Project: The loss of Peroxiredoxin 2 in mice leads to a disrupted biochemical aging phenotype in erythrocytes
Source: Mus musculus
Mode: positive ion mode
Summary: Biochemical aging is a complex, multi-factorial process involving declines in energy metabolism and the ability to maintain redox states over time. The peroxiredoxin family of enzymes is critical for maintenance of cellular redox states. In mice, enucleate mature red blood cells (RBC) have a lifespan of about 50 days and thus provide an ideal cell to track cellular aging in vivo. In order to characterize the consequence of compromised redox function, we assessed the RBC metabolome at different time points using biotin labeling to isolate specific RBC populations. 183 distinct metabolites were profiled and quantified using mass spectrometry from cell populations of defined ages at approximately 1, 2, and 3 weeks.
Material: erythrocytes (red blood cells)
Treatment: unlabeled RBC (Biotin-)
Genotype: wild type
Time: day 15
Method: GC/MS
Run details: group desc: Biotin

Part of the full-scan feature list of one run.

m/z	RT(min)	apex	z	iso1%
95.3	15.51	7.6e4	-	-
266.4	15.51	6.1e4	-	-
133.1	15.51	2.3e5	-	-
206.0	15.51	2.2e5	-	-
190.7	15.51	2.1e5	-	-
149.1	15.51	8.9e4	-	-
264.6	15.51	6.6e4	-	-
89.0	15.51	5.8e4	-	-
135.1	15.52	1.2e5	-	-
177.0	15.52	7.8e4	-	-
78.1	15.52	7.0e4	-	-
279.5	15.52	6.5e4	-	-
145.3	15.52	7.7e4	-	-
95.9	15.52	2.0e5	-	-
117.1	15.52	1.3e5	-	-
165.1	15.52	5.9e4	-	-
249.1	15.53	1.2e5	-	-
149.3	15.53	8.9e4	-	-
266.1	15.53	6.3e4	-	-
134.2	15.53	6.2e4	-	-
192.6	15.54	8.6e4	-	-
132.2	15.54	7.1e4	-	-
268.1	15.54	6.9e4	-	-
327.3	15.54	6.2e4	-	-
343.2	15.55	1.1e5	-	-
355.3	15.55	1.0e5	-	-
266.4	15.56	9.5e4	-	-
148.5	15.56	7.7e4	-	-
265.5	15.56	6.8e4	-	-
162.7	15.56	6.0e4	-	-
323.7	15.56	5.7e4	-	-
204.7	15.56	7.2e4	-	-
116.4	15.56	5.9e4	-	-
253.2	15.57	8.2e4	-	-
97.1	15.57	6.2e4	-	-
326.0	15.58	7.3e4	-	-
145.7	15.58	9.5e4	-	-
219.3	15.58	6.9e4	-	-
194.2	15.58	6.1e4	-	-
429.1	15.59	1.7e5	-	-
146.5	15.60	1.3e5	-	-
280.6	15.60	2.5e5	-	-
203.4	15.60	6.4e4	-	-
220.6	15.61	7.3e4	-	-
295.2	15.61	6.4e4	-	-
356.2	15.61	5.9e4	-	-
204.3	15.62	8.4e4	-	-
328.0	15.62	7.2e4	-	-
194.9	15.62	6.2e4	-	-
283.2	15.62	2.0e5	-	-
210.2	15.62	6.9e4	-	-
324.7	15.62	1.1e5	-	-
96.8	15.62	7.5e4	-	-
130.8	15.62	5.9e4	-	-
266.2	15.63	6.7e4	-	-
222.2	15.63	9.1e4	-	-
359.0	15.64	7.3e4	-	-
279.6	15.64	6.1e4	-	-
59.1	15.64	8.2e4	-	-
324.3	15.65	6.0e4	-	-
192.1	15.65	1.1e5	-	-
55.1	15.65	6.6e4	-	-
178.2	15.65	6.0e4	-	-
340.7	15.66	2.5e5	-	-
327.4	15.66	9.3e4	-	-
249.0	15.66	9.2e4	-	-
399.0	15.66	7.3e4	-	-
194.1	15.66	6.7e4	-	-
401.0	15.67	8.9e4	-	-
340.0	15.67	6.4e4	-	-
203.4	15.67	6.9e4	-	-
69.2	15.67	6.0e4	-	-
430.1	15.67	8.9e4	-	-
119.1	15.68	1.0e5	-	-
204.6	15.68	8.4e4	-	-
431.2	15.68	6.2e4	-	-
266.1	15.68	1.0e5	-	-
81.0	15.68	6.4e4	-	-
132.5	15.69	1.3e5	-	-
177.2	15.69	1.3e5	-	-
163.0	15.69	9.0e4	-	-
356.2	15.69	7.3e4	-	-
324.2	15.70	6.6e4	-	-
72.2	15.71	1.5e5	-	-
135.1	15.72	9.5e4	-	-
177.3	15.72	8.0e4	-	-
77.1	15.72	7.3e4	-	-
295.2	15.72	6.6e4	-	-
279.6	15.72	7.5e4	-	-
177.0	15.72	1.0e5	-	-
131.2	15.72	6.6e4	-	-
192.4	15.73	1.3e5	-	-
97.2	15.74	6.5e4	-	-
268.0	15.74	5.9e4	-	-
430.2	15.74	7.4e4	-	-
117.0	15.74	6.2e4	-	-
415.1	15.75	8.7e4	-	-
219.2	15.76	6.4e4	-	-
149.1	15.77	1.0e5	-	-
220.3	15.77	6.1e4	-	-
103.0	15.77	9.0e4	-	-
221.5	15.77	6.0e4	-	-
164.9	15.78	5.9e4	-	-
251.1	15.78	8.5e4	-	-
205.2	15.79	1.8e5	-	-
97.1	15.79	9.8e4	-	-
250.0	15.79	6.3e4	-	-
249.1	15.79	1.0e5	-	-
132.4	15.79	8.4e4	-	-
268.3	15.79	6.6e4	-	-
253.1	15.81	6.8e4	-	-
295.2	15.81	6.4e4	-	-
194.1	15.82	6.7e4	-	-
179.0	15.82	8.2e4	-	-
325.2	15.83	1.0e5	-	-
190.4	15.83	8.0e4	-	-
340.6	15.83	1.0e5	-	-
119.2	15.83	7.0e4	-	-
132.8	15.84	1.4e5	-	-
326.0	15.84	9.4e4	-	-
329.1	15.85	7.0e4	1	25
354.3	15.85	6.5e4	-	-
197.2	15.85	6.0e4	-	-
222.2	15.85	6.8e4	-	-
135.1	15.86	1.3e5	-	-
343.1	15.86	1.1e5	1	28
356.2	15.86	7.4e4	-	-
399.1	15.86	6.8e4	-	-
312.3	15.86	1.2e5	-	-
81.1	15.86	5.8e4	-	-
280.4	15.87	2.0e5	-	-
129.1	15.87	8.9e4	-	-
278.8	15.87	7.7e4	-	-
310.1	15.87	6.6e4	-	-
163.2	15.87	5.9e4	-	-
205.8	15.87	1.8e5	-	-
134.0	15.88	5.9e4	-	-
95.3	15.88	9.7e4	-	-
311.0	15.89	2.3e5	-	-
343.2	15.89	8.4e4	-	-
329.0	15.89	8.2e4	-	-
194.2	15.89	7.3e4	-	-
266.1	15.89	6.7e4	-	-
148.1	15.89	1.5e5	-	-
251.1	15.89	7.5e4	-	-
248.9	15.89	6.6e4	-	-
269.2	15.89	5.9e4	-	-
205.4	15.91	1.6e5	-	-
96.5	15.91	1.0e5	-	-
354.8	15.91	9.2e4	-	-
132.2	15.91	8.0e4	-	-
55.2	15.91	6.5e4	-	-
204.0	15.91	6.0e4	-	-
253.1	15.91	6.1e4	-	-
192.2	15.92	1.3e5	-	-
205.0	15.92	1.2e5	-	-
77.2	15.92	7.0e4	-	-
190.3	15.92	1.1e5	-	-
324.5	15.93	1.0e5	-	-
163.0	15.93	6.2e4	-	-
119.3	15.93	6.0e4	-	-
146.2	15.94	9.1e4	-	-
339.8	15.94	8.1e4	-	-
57.1	15.94	7.4e4	-	-
145.1	15.94	6.4e4	-	-
355.2	15.94	1.2e5	-	-
132.3	15.94	7.4e4	-	-
117.1	15.95	6.6e4	-	-
91.2	15.95	6.5e4	-	-
190.4	15.96	9.0e4	-	-
309.4	15.96	9.0e4	-	-
401.0	15.96	8.4e4	-	-
428.6	15.96	7.2e4	-	-
118.8	15.96	6.7e4	-	-
134.5	15.96	6.0e4	-	-
220.3	15.96	6.2e4	-	-
203.7	15.96	7.4e4	-	-
204.1	15.97	8.7e4	-	-
430.4	15.97	7.3e4	-	-
297.1	15.97	9.1e4	1	25
309.1	15.98	8.4e4	1	30
148.9	15.98	7.8e4	-	-
223.1	15.98	6.0e4	-	-
280.5	15.98	2.4e5	-	-
355.0	15.98	1.5e5	-	-
210.2	15.98	6.8e4	-	-
87.1	15.98	6.0e4	-	-
205.8	15.99	2.0e5	-	-
340.5	15.99	1.1e5	-	-
71.9	15.99	8.3e4	-	-
269.2	15.99	8.0e4	-	-
297.5	15.99	6.0e4	-	-
430.0	15.99	7.9e4	-	-
268.3	15.99	7.0e4	-	-
268.1	16.00	8.9e4	-	-
356.1	16.00	9.1e4	-	-
71.7	16.01	8.0e4	-	-
279.4	16.01	6.8e4	-	-
280.2	16.01	1.5e5	-	-
219.2	16.01	6.8e4	-	-
